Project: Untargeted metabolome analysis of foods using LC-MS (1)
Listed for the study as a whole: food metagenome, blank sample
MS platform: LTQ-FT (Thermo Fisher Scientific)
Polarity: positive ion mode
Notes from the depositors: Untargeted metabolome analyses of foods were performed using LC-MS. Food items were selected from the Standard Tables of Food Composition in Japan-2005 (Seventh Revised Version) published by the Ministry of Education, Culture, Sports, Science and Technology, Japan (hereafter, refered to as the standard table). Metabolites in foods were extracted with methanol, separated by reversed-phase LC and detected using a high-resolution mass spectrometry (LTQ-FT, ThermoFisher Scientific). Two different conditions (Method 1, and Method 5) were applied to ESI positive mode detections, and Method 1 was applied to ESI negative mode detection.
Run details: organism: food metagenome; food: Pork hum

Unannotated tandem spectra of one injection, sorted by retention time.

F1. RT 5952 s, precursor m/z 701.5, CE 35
195.0 44
237.3 108
251.2 163
319.3 65
334.2 70
341.2 75
351.3 140
393.5 41
405.4 421
407.6 49
479.5 171
489.2 260
505.5 101
515.3 149
525.4 92
554.7 71
568.4 116
575.6 249
587.4 151
601.5 62
603.5 164
613.3 53
615.3 209
616.5 45
617.9 183
627.8 105
639.8 65
643.8 104
664.5 119
666.3 179
673.6 154
677.8 87
682.6 156
683.5 999
684.6 120

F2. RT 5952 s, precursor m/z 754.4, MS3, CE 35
491.2 110
613.4 999
735.9 53

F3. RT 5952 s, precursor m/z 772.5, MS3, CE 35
250.6 72
264.2 228
277.2 171
351.5 622
395.4 120
500.0 83
566.7 49
613.6 224
631.6 999
737.0 274
754.5 540

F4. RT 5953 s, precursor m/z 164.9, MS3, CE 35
128.9 250
147.0 999

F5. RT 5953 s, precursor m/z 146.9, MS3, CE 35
69.0 999
100.8 41
102.6 41
111.0 42
128.9 516

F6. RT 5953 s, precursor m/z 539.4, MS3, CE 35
212.9 397
245.3 140
257.2 482
282.8 221
300.8 394
327.2 48
353.1 82
371.2 999
407.1 131
451.5 215
495.3 136

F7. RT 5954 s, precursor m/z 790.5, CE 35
491.7 104
508.1 82
613.5 167
614.5 125
631.9 209
632.5 325
649.1 63
654.5 237
672.3 247
711.3 64
736.7 122
754.4 999
772.3 995
773.3 111

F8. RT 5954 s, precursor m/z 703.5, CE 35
238.9 207
317.4 160
335.3 903
351.5 182
353.2 999
354.3 238
367.4 148
373.3 297
391.4 359
407.3 429
409.2 224
441.2 251
446.7 81
450.7 101
465.6 107
549.9 157
559.7 138
563.6 574
564.4 94
572.7 85
573.5 305
574.4 147
575.8 227
578.0 190
589.6 142
593.7 202
603.5 451
617.6 112
629.9 106
633.7 145
648.7 105
654.4 121
657.3 196
684.4 282
685.5 956
686.3 302

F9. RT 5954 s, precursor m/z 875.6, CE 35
266.4 118
303.7 49
420.2 393
438.4 999
454.5 80
466.3 52
481.6 52
483.4 183
485.3 80
500.5 106
512.1 49
520.5 58
621.7 122
829.9 107
857.7 135

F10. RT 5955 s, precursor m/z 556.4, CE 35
265.4 60
309.4 96
451.6 61
539.2 999

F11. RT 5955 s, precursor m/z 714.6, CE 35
212.9 308
224.3 109
259.0 122
312.5 137
317.5 198
334.2 48
349.4 61
353.4 55
363.1 83
419.4 176
456.3 227
464.4 253
488.6 149
504.2 71
506.1 84
507.5 362
517.9 85
523.4 48
527.1 213
529.5 214
546.4 294
547.5 999
561.3 76
573.6 202
601.7 82
610.7 284
612.1 109
629.7 619
646.4 195
647.5 308
665.2 93

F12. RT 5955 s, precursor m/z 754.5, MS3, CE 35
264.1 76
556.0 417
613.5 999
710.2 145
742.6 43
